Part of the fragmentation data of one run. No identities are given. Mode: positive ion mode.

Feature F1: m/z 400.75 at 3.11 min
{"mz": 73.0453, "i": 39} {"mz": 158.9959, "i": 39} {"mz": 159.0030, "i": 59}
{"mz": 164.9180, "i": 57} {"mz": 287.1388, "i": 68} {"mz": 287.1436, "i": 100}
{"mz": 287.1507, "i": 70} {"mz": 327.0772, "i": 75} {"mz": 327.0848, "i": 56}
{"mz": 327.1432, "i": 46} {"mz": 373.1349, "i": 39} {"mz": 387.1148, "i": 39}
{"mz": 387.1452, "i": 43} {"mz": 389.1420, "i": 38} {"mz": 395.1271, "i": 39}
{"mz": 397.1444, "i": 45} {"mz": 397.1751, "i": 43} {"mz": 399.1640, "i": 40}

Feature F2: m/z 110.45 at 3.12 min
{"mz": 51.0232, "i": 4} {"mz": 58.0644, "i": 100} {"mz": 59.0710, "i": 24}
{"mz": 65.0376, "i": 6} {"mz": 77.0373, "i": 6} {"mz": 93.0422, "i": 3}

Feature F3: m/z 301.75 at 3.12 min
{"mz": 89.0561, "i": 54} {"mz": 121.0577, "i": 43} {"mz": 121.0608, "i": 86}
{"mz": 121.0639, "i": 59} {"mz": 121.0685, "i": 43} {"mz": 122.0669, "i": 48}
{"mz": 122.0700, "i": 34} {"mz": 123.0787, "i": 43} {"mz": 136.0692, "i": 34}
{"mz": 159.0012, "i": 100} {"mz": 159.0047, "i": 34} {"mz": 164.9179, "i": 45}
{"mz": 164.9233, "i": 34} {"mz": 164.9269, "i": 43} {"mz": 170.0977, "i": 34}
{"mz": 182.0739, "i": 34} {"mz": 182.0796, "i": 45} {"mz": 299.1534, "i": 43}

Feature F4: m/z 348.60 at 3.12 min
{"mz": 136.0561, "i": 20} {"mz": 136.0594, "i": 21} {"mz": 136.0627, "i": 18}
{"mz": 150.0792, "i": 17} {"mz": 164.0897, "i": 17} {"mz": 192.0902, "i": 38}
{"mz": 193.0916, "i": 17} {"mz": 193.0955, "i": 17} {"mz": 210.0956, "i": 15}
{"mz": 250.1329, "i": 15} {"mz": 318.1915, "i": 14} {"mz": 327.0797, "i": 26}
{"mz": 327.0847, "i": 14} {"mz": 336.1830, "i": 13} {"mz": 336.1984, "i": 89}
{"mz": 336.2035, "i": 100} {"mz": 337.2004, "i": 17} {"mz": 337.2056, "i": 23}

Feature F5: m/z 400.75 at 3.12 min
{"mz": 142.9364, "i": 87} {"mz": 158.9994, "i": 62} {"mz": 164.9125, "i": 49}
{"mz": 164.9197, "i": 58} {"mz": 164.9233, "i": 45} {"mz": 166.0665, "i": 48}
{"mz": 166.0719, "i": 45} {"mz": 287.1364, "i": 52} {"mz": 287.1435, "i": 95}
{"mz": 287.1506, "i": 100} {"mz": 327.0771, "i": 69} {"mz": 327.1431, "i": 56}
{"mz": 372.1429, "i": 78} {"mz": 377.1643, "i": 45} {"mz": 385.1313, "i": 51}
{"mz": 387.1340, "i": 47} {"mz": 391.1383, "i": 49} {"mz": 393.1705, "i": 50}

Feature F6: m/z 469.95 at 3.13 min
{"mz": 71.0838, "i": 12} {"mz": 149.0234, "i": 14} {"mz": 159.0029, "i": 11}
{"mz": 164.9179, "i": 14} {"mz": 329.1342, "i": 23} {"mz": 359.1406, "i": 12}
{"mz": 435.1913, "i": 100} {"mz": 436.1993, "i": 25} {"mz": 437.2056, "i": 12}
{"mz": 441.7966, "i": 14} {"mz": 443.1432, "i": 14} {"mz": 445.1579, "i": 11}
{"mz": 449.0999, "i": 13} {"mz": 451.1610, "i": 13} {"mz": 457.1712, "i": 14}
{"mz": 462.1584, "i": 12} {"mz": 465.1933, "i": 34} {"mz": 467.1756, "i": 20}

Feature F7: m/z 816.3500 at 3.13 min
{"mz": 159.0029, "i": 26} {"mz": 281.0437, "i": 12} {"mz": 355.0738, "i": 13}
{"mz": 429.0865, "i": 11} {"mz": 651.3205, "i": 11} {"mz": 680.3008, "i": 12}
{"mz": 681.2935, "i": 15} {"mz": 711.2703, "i": 15} {"mz": 741.3229, "i": 12}
{"mz": 752.3177, "i": 12} {"mz": 759.3341, "i": 14} {"mz": 764.2781, "i": 100}
{"mz": 765.2681, "i": 38} {"mz": 765.2953, "i": 34} {"mz": 766.2742, "i": 12}
{"mz": 780.2491, "i": 24} {"mz": 781.2534, "i": 26} {"mz": 813.8557, "i": 14}

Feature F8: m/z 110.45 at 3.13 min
{"mz": 55.0526, "i": 4} {"mz": 58.0644, "i": 100} {"mz": 59.0710, "i": 30}
{"mz": 65.0364, "i": 6} {"mz": 65.0387, "i": 4} {"mz": 77.0361, "i": 4}
{"mz": 93.0436, "i": 3} {"mz": 93.0463, "i": 4} {"mz": 100.0734, "i": 5}
{"mz": 100.0762, "i": 5}

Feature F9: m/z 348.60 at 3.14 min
{"mz": 73.0453, "i": 7} {"mz": 136.0594, "i": 15} {"mz": 150.0723, "i": 11}
{"mz": 150.0758, "i": 9} {"mz": 164.0933, "i": 14} {"mz": 192.0824, "i": 23}
{"mz": 192.0882, "i": 34} {"mz": 192.0980, "i": 9} {"mz": 193.0896, "i": 8}
{"mz": 210.0956, "i": 9} {"mz": 318.1915, "i": 11} {"mz": 318.1965, "i": 8}
{"mz": 327.0746, "i": 9} {"mz": 327.0797, "i": 8} {"mz": 336.2035, "i": 100}
{"mz": 336.2164, "i": 24} {"mz": 337.1901, "i": 7} {"mz": 337.2082, "i": 19}

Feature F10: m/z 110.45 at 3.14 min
{"mz": 51.0212, "i": 4} {"mz": 55.0526, "i": 4} {"mz": 58.0291, "i": 5}
{"mz": 58.0601, "i": 21} {"mz": 58.0644, "i": 100} {"mz": 59.0710, "i": 30}
{"mz": 65.0353, "i": 5} {"mz": 65.0376, "i": 5} {"mz": 77.0361, "i": 4}
{"mz": 93.0422, "i": 4} {"mz": 100.0735, "i": 12}

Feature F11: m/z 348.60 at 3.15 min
{"mz": 136.0562, "i": 7} {"mz": 136.0611, "i": 8} {"mz": 150.0758, "i": 18}
{"mz": 164.0915, "i": 17} {"mz": 182.1024, "i": 6} {"mz": 192.0863, "i": 31}
{"mz": 193.0916, "i": 7} {"mz": 210.0936, "i": 7} {"mz": 250.1285, "i": 9}
{"mz": 318.1840, "i": 7} {"mz": 318.1940, "i": 8} {"mz": 318.2015, "i": 6}
{"mz": 327.0772, "i": 9} {"mz": 336.1985, "i": 75} {"mz": 336.2036, "i": 100}
{"mz": 337.1979, "i": 16} {"mz": 337.2056, "i": 13} {"mz": 337.2159, "i": 12}

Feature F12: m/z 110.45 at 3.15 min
{"mz": 55.0526, "i": 4} {"mz": 56.0476, "i": 3} {"mz": 58.0291, "i": 12}
{"mz": 58.0334, "i": 4} {"mz": 58.0366, "i": 4} {"mz": 58.0537, "i": 13}
{"mz": 58.0591, "i": 21} {"mz": 58.0644, "i": 100} {"mz": 59.0710, "i": 41}
{"mz": 65.0376, "i": 11} {"mz": 69.0312, "i": 4} {"mz": 70.0637, "i": 4}
{"mz": 77.0336, "i": 4} {"mz": 77.0373, "i": 7} {"mz": 79.0501, "i": 3}
{"mz": 86.0925, "i": 3} {"mz": 93.0422, "i": 4} {"mz": 100.0749, "i": 24}

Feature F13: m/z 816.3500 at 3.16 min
{"mz": 764.2433, "i": 12} {"mz": 764.2822, "i": 100} {"mz": 765.2527, "i": 11}
{"mz": 765.2760, "i": 34} {"mz": 765.2877, "i": 26} {"mz": 765.2954, "i": 32}
{"mz": 765.3071, "i": 16} {"mz": 765.3187, "i": 11} {"mz": 766.2822, "i": 11}
{"mz": 766.2899, "i": 15} {"mz": 766.3093, "i": 13} {"mz": 766.3210, "i": 10}
{"mz": 780.2454, "i": 16} {"mz": 780.2532, "i": 20} {"mz": 780.2689, "i": 17}
{"mz": 781.2574, "i": 10} {"mz": 813.8479, "i": 10} {"mz": 813.8639, "i": 12}

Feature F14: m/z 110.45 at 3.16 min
{"mz": 56.0476, "i": 4} {"mz": 58.0280, "i": 11} {"mz": 58.0334, "i": 5}
{"mz": 58.0409, "i": 4} {"mz": 58.0441, "i": 6} {"mz": 58.0569, "i": 18}
{"mz": 58.0644, "i": 100} {"mz": 59.0721, "i": 36} {"mz": 65.0353, "i": 6}
{"mz": 65.0376, "i": 11} {"mz": 65.0398, "i": 4} {"mz": 66.0331, "i": 4}
{"mz": 69.0323, "i": 6} {"mz": 77.0373, "i": 4} {"mz": 93.0409, "i": 4}
{"mz": 93.0436, "i": 5} {"mz": 93.0463, "i": 4} {"mz": 100.0734, "i": 22}

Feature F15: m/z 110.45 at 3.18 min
{"mz": 55.0516, "i": 5} {"mz": 55.0537, "i": 3} {"mz": 58.0291, "i": 8}
{"mz": 58.0312, "i": 5} {"mz": 58.0344, "i": 4} {"mz": 58.0430, "i": 5}
{"mz": 58.0633, "i": 100} {"mz": 59.0710, "i": 45} {"mz": 65.0364, "i": 10}
{"mz": 65.0409, "i": 4} {"mz": 69.0312, "i": 4} {"mz": 70.0637, "i": 4}
{"mz": 77.0336, "i": 4} {"mz": 77.0373, "i": 5} {"mz": 77.0398, "i": 4}
{"mz": 91.0516, "i": 4} {"mz": 93.0422, "i": 6} {"mz": 100.0734, "i": 20}

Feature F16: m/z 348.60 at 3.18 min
{"mz": 136.0594, "i": 11} {"mz": 149.0800, "i": 4} {"mz": 150.0758, "i": 12}
{"mz": 164.0897, "i": 19} {"mz": 168.0897, "i": 7} {"mz": 192.0844, "i": 39}
{"mz": 193.0915, "i": 8} {"mz": 203.0522, "i": 7} {"mz": 210.0997, "i": 8}
{"mz": 250.1307, "i": 9} {"mz": 308.2070, "i": 7} {"mz": 318.1939, "i": 9}
{"mz": 327.0746, "i": 7} {"mz": 332.1694, "i": 5} {"mz": 333.1372, "i": 8}
{"mz": 336.2035, "i": 100} {"mz": 337.2056, "i": 16} {"mz": 338.2039, "i": 5}

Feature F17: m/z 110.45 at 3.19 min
{"mz": 58.0270, "i": 5} {"mz": 58.0591, "i": 19} {"mz": 58.0644, "i": 100}
{"mz": 59.0711, "i": 33} {"mz": 65.0365, "i": 6} {"mz": 77.0361, "i": 3}
{"mz": 91.0517, "i": 3} {"mz": 93.0423, "i": 4} {"mz": 100.0707, "i": 7}
{"mz": 100.0749, "i": 9}

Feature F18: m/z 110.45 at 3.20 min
{"mz": 55.0527, "i": 4} {"mz": 58.0644, "i": 100} {"mz": 59.0721, "i": 30}
{"mz": 65.0376, "i": 9} {"mz": 66.0331, "i": 3} {"mz": 77.0361, "i": 4}
{"mz": 85.0718, "i": 5} {"mz": 85.0743, "i": 6} {"mz": 93.0409, "i": 3}
{"mz": 93.0436, "i": 3} {"mz": 100.0735, "i": 7}

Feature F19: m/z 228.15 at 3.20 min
{"mz": 55.0537, "i": 58} {"mz": 58.0644, "i": 44} {"mz": 77.0361, "i": 81}
{"mz": 77.0386, "i": 67} {"mz": 79.0526, "i": 48} {"mz": 83.0498, "i": 46}
{"mz": 91.0530, "i": 100} {"mz": 91.0557, "i": 57} {"mz": 93.0666, "i": 80}
{"mz": 93.0694, "i": 93} {"mz": 96.0823, "i": 51} {"mz": 107.0454, "i": 39}
{"mz": 107.0483, "i": 72} {"mz": 111.0413, "i": 72} {"mz": 119.0475, "i": 38}
{"mz": 121.0624, "i": 45} {"mz": 155.0696, "i": 41} {"mz": 165.0551, "i": 41}

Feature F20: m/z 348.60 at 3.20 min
{"mz": 73.0454, "i": 11} {"mz": 136.0595, "i": 21} {"mz": 150.0759, "i": 21}
{"mz": 164.0898, "i": 26} {"mz": 164.0970, "i": 24} {"mz": 166.0539, "i": 11}
{"mz": 190.0702, "i": 12} {"mz": 192.0864, "i": 67} {"mz": 250.1197, "i": 11}
{"mz": 318.1966, "i": 14} {"mz": 327.0773, "i": 31} {"mz": 332.1772, "i": 37}
{"mz": 333.1425, "i": 11} {"mz": 333.1758, "i": 13} {"mz": 336.2011, "i": 100}
{"mz": 337.2006, "i": 20} {"mz": 339.1522, "i": 11} {"mz": 343.1348, "i": 11}

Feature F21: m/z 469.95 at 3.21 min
{"mz": 435.1886, "i": 19} {"mz": 441.8027, "i": 20} {"mz": 451.1701, "i": 17}
{"mz": 451.2029, "i": 17} {"mz": 460.1539, "i": 17} {"mz": 463.1581, "i": 23}
{"mz": 463.1641, "i": 19} {"mz": 465.1844, "i": 24} {"mz": 465.1935, "i": 20}
{"mz": 465.1996, "i": 17} {"mz": 467.1576, "i": 17} {"mz": 467.1637, "i": 28}
{"mz": 467.1697, "i": 38} {"mz": 467.1849, "i": 100} {"mz": 467.1910, "i": 60}
{"mz": 467.1971, "i": 25} {"mz": 468.1807, "i": 25} {"mz": 468.1928, "i": 18}

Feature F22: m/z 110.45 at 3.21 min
{"mz": 58.0644, "i": 100} {"mz": 59.0667, "i": 4} {"mz": 59.0721, "i": 28}
{"mz": 65.0376, "i": 6} {"mz": 77.0361, "i": 3} {"mz": 85.0769, "i": 11}
{"mz": 93.0436, "i": 4} {"mz": 100.0721, "i": 3} {"mz": 100.0749, "i": 3}

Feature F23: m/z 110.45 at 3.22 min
{"mz": 58.0644, "i": 100} {"mz": 59.0721, "i": 30} {"mz": 65.0376, "i": 4}
{"mz": 69.0428, "i": 3} {"mz": 69.0452, "i": 3} {"mz": 70.0520, "i": 4}
{"mz": 77.0361, "i": 3} {"mz": 85.0743, "i": 22} {"mz": 91.0530, "i": 4}
{"mz": 93.0436, "i": 3}

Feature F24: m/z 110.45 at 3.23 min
{"mz": 55.0516, "i": 3} {"mz": 55.0537, "i": 3} {"mz": 56.0477, "i": 4}
{"mz": 58.0634, "i": 100} {"mz": 59.0711, "i": 29} {"mz": 65.0365, "i": 8}
{"mz": 69.0417, "i": 3} {"mz": 69.0440, "i": 3} {"mz": 70.0508, "i": 5}
{"mz": 77.0362, "i": 4} {"mz": 77.0386, "i": 5} {"mz": 79.0514, "i": 4}
{"mz": 85.0744, "i": 20} {"mz": 91.0530, "i": 3} {"mz": 93.0436, "i": 4}

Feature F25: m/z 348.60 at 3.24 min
{"mz": 123.0787, "i": 7} {"mz": 136.0595, "i": 13} {"mz": 150.0759, "i": 7}
{"mz": 190.0664, "i": 17} {"mz": 192.0884, "i": 12} {"mz": 274.1372, "i": 8}
{"mz": 326.9657, "i": 8} {"mz": 327.0774, "i": 20} {"mz": 332.1722, "i": 100}
{"mz": 333.1682, "i": 23} {"mz": 334.1657, "i": 7} {"mz": 335.1518, "i": 7}
{"mz": 335.1621, "i": 21} {"mz": 336.1780, "i": 15} {"mz": 336.2064, "i": 24}
{"mz": 337.2084, "i": 7} {"mz": 338.1164, "i": 7} {"mz": 345.1428, "i": 8}

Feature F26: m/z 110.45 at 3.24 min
{"mz": 58.0644, "i": 100} {"mz": 59.0722, "i": 25} {"mz": 65.0376, "i": 5}
{"mz": 77.0374, "i": 7} {"mz": 85.0757, "i": 16} {"mz": 93.0409, "i": 3}
{"mz": 93.0436, "i": 4}

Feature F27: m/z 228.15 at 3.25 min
{"mz": 55.0537, "i": 42} {"mz": 77.0374, "i": 72} {"mz": 77.0411, "i": 59}
{"mz": 79.0514, "i": 57} {"mz": 91.0530, "i": 74} {"mz": 93.0680, "i": 89}
{"mz": 93.0707, "i": 100} {"mz": 107.0454, "i": 54} {"mz": 107.0483, "i": 47}
{"mz": 111.0428, "i": 75} {"mz": 119.0460, "i": 39} {"mz": 120.0544, "i": 42}
{"mz": 121.0609, "i": 55} {"mz": 155.0661, "i": 40} {"mz": 155.0714, "i": 48}
{"mz": 165.0515, "i": 76} {"mz": 165.0551, "i": 55} {"mz": 224.1306, "i": 44}

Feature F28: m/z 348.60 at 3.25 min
{"mz": 73.0430, "i": 14} {"mz": 136.0595, "i": 21} {"mz": 190.0722, "i": 19}
{"mz": 192.0864, "i": 15} {"mz": 203.0504, "i": 11} {"mz": 326.9631, "i": 15}
{"mz": 327.0799, "i": 22} {"mz": 331.1393, "i": 13} {"mz": 331.1649, "i": 11}
{"mz": 332.1722, "i": 100} {"mz": 333.1426, "i": 14} {"mz": 333.1631, "i": 17}
{"mz": 333.1759, "i": 44} {"mz": 334.1734, "i": 20} {"mz": 335.1698, "i": 29}
{"mz": 336.2012, "i": 28} {"mz": 337.1388, "i": 16} {"mz": 345.1402, "i": 12}

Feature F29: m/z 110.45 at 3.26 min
{"mz": 58.0644, "i": 100} {"mz": 59.0711, "i": 21} {"mz": 59.0732, "i": 19}
{"mz": 65.0353, "i": 3} {"mz": 65.0376, "i": 4} {"mz": 77.0361, "i": 4}
{"mz": 77.0386, "i": 3} {"mz": 85.0744, "i": 10} {"mz": 93.0436, "i": 3}

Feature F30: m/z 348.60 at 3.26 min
{"mz": 121.0624, "i": 21} {"mz": 136.0628, "i": 21} {"mz": 153.0727, "i": 12}
{"mz": 164.9162, "i": 11} {"mz": 190.0664, "i": 16} {"mz": 192.0884, "i": 12}
{"mz": 326.9681, "i": 13} {"mz": 327.0773, "i": 20} {"mz": 331.1316, "i": 11}
{"mz": 332.1721, "i": 100} {"mz": 333.1758, "i": 34} {"mz": 334.1785, "i": 12}
{"mz": 335.1158, "i": 11} {"mz": 335.1646, "i": 45} {"mz": 336.1651, "i": 15}
{"mz": 336.1780, "i": 13} {"mz": 336.2037, "i": 18} {"mz": 345.1401, "i": 17}

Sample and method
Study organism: Water
Preparation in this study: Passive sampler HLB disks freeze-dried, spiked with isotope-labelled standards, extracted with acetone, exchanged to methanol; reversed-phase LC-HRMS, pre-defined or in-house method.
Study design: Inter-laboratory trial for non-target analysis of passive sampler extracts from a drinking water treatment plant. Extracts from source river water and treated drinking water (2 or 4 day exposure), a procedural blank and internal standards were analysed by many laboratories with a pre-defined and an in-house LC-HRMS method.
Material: river water passive sampler extract
Method: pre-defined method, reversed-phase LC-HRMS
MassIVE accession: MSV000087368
